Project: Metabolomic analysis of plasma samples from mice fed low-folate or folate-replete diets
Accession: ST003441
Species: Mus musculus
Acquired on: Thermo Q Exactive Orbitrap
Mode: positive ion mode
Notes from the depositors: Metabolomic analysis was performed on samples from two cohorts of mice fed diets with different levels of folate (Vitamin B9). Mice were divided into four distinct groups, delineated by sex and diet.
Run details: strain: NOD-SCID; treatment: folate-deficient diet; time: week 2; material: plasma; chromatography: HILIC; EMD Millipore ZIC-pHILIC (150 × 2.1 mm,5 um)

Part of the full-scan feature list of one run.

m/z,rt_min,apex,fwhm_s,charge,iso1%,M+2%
132.102,3.77,1.2e5,25,-,-,-
150.113,3.79,9.0e5,21,1,10,-
271.075,3.79,3.3e5,20,-,-,-
212.014,3.79,1.8e5,27,-,-,-
212.128,3.79,1.2e5,50,-,-,-
215.103,3.79,1.1e5,27,-,-,-
87.623,3.79,8.8e4,23,-,-,-
229.155,3.81,5.4e5,40,-,-,-
151.061,3.81,4.1e5,14,-,-,-
180.088,3.81,1.2e5,17,-,-,-
731.605,3.81,8.8e4,18,-,-,-
246.206,3.81,8.7e4,8,-,-,-
168.066,3.83,1.2e6,15,1,10,-
101.060,3.83,9.7e5,20,-,-,-
245.149,3.83,2.5e5,50,-,-,-
251.000,3.83,1.0e5,42,-,-,-
191.169,3.83,9.9e4,31,-,-,-
150.055,3.85,9.8e5,14,-,-,-
84.285,3.85,8.3e5,32,-,-,-
282.010,3.85,2.6e5,14,-,-,-
877.803,3.85,1.7e5,113,-,-,-
87.063,3.85,1.5e5,18,-,-,-
312.130,3.85,1.4e5,24,-,-,-
277.199,3.85,1.1e5,52,-,-,-
173.117,3.85,9.8e4,29,-,-,-
848.767,3.87,1.1e5,69,-,-,-
394.189,3.87,9.4e4,6,-,-,-
200.164,3.87,8.7e4,10,-,-,-
193.159,3.89,1.1e5,15,-,-,-
231.134,3.91,5.2e5,32,-,-,-
621.313,3.91,3.7e5,5,-,-,-
276.180,3.91,1.9e5,26,-,-,-
89.618,3.91,1.9e5,14,-,-,-
423.183,3.91,1.8e5,113,-,-,-
843.403,3.91,1.1e5,12,-,-,-
536.166,3.91,1.0e5,13,-,-,-
212.077,3.91,9.3e4,13,-,-,-
393.290,3.91,8.9e4,12,-,-,-
824.614,3.91,8.9e4,7,-,-,-
128.954,3.91,8.7e4,15,-,-,-
899.789,3.91,8.6e4,9,-,-,-
126.103,3.93,7.1e5,5,-,-,-
101.071,3.93,3.2e5,11,-,-,-
110.071,3.93,2.5e5,5,-,-,-
97.076,3.93,2.4e5,8,-,-,-
163.133,3.93,2.1e5,65,-,-,-
240.142,3.93,2.0e5,51,-,-,-
128.082,3.93,1.9e5,13,-,-,-
840.733,3.93,1.7e5,9,-,-,-
116.115,3.93,1.5e5,119,-,-,-
621.815,3.93,1.3e5,39,-,-,-
153.058,3.93,1.1e5,11,-,-,-
380.174,3.93,1.1e5,8,-,-,-
212.091,3.95,7.8e5,13,-,-,-
276.196,3.95,4.5e5,196,-,-,-
169.061,3.95,4.4e5,25,-,-,-
253.093,3.95,2.3e5,15,-,-,-
353.207,3.95,1.5e5,147,-,-,-
319.139,3.95,1.5e5,45,-,-,-
222.080,3.95,1.4e5,21,-,-,-
195.069,3.95,1.1e5,21,-,-,-
202.017,3.97,2.0e5,14,-,-,-
212.081,3.97,1.7e5,11,-,-,-
212.178,3.97,1.7e5,71,-,-,-
160.076,3.97,1.6e5,14,-,-,-
162.022,3.97,1.4e5,26,-,-,-
126.091,3.97,1.3e5,57,-,-,-
874.783,3.99,2.6e5,80,-,-,-
430.380,3.99,1.2e5,83,-,-,-
154.044,3.99,1.1e5,32,-,-,-
135.117,3.99,8.7e4,26,-,-,-
330.100,3.99,8.6e4,14,-,-,-
830.566,4.01,1.1e5,25,-,-,-
261.121,4.01,1.1e5,12,-,-,-
336.180,4.01,9.1e4,21,-,-,-
191.068,4.01,8.9e4,8,-,-,-
101.060,4.03,8.2e5,13,-,-,-
383.217,4.03,7.9e5,191,-,-,-
137.046,4.03,6.5e5,18,-,-,-
212.087,4.03,4.2e5,9,-,-,-
188.071,4.03,1.9e5,15,-,-,-
254.102,4.03,1.9e5,18,-,-,-
161.096,4.03,9.6e4,63,-,-,-
206.081,4.05,1.1e6,13,-,-,-
279.159,4.05,4.5e5,263,-,-,-
257.981,4.05,2.3e5,13,-,-,-
188.165,4.05,1.8e5,31,-,-,-
120.066,4.05,1.3e5,19,-,-,-
189.123,4.05,9.8e4,42,-,-,-
74.060,4.07,2.2e5,47,-,-,-
842.401,4.07,1.6e5,29,-,-,-
89.618,4.07,1.5e5,14,-,-,-
900.799,4.07,1.5e5,93,-,-,-
137.096,4.07,9.9e4,55,-,-,-
243.134,4.09,1.7e5,33,-,-,-
139.075,4.09,1.3e5,48,-,-,-
401.247,4.09,1.3e5,45,-,-,-
841.067,4.09,1.3e5,14,-,-,-
261.144,4.11,3.2e5,31,-,-,-
182.081,4.11,3.1e5,22,-,-,-
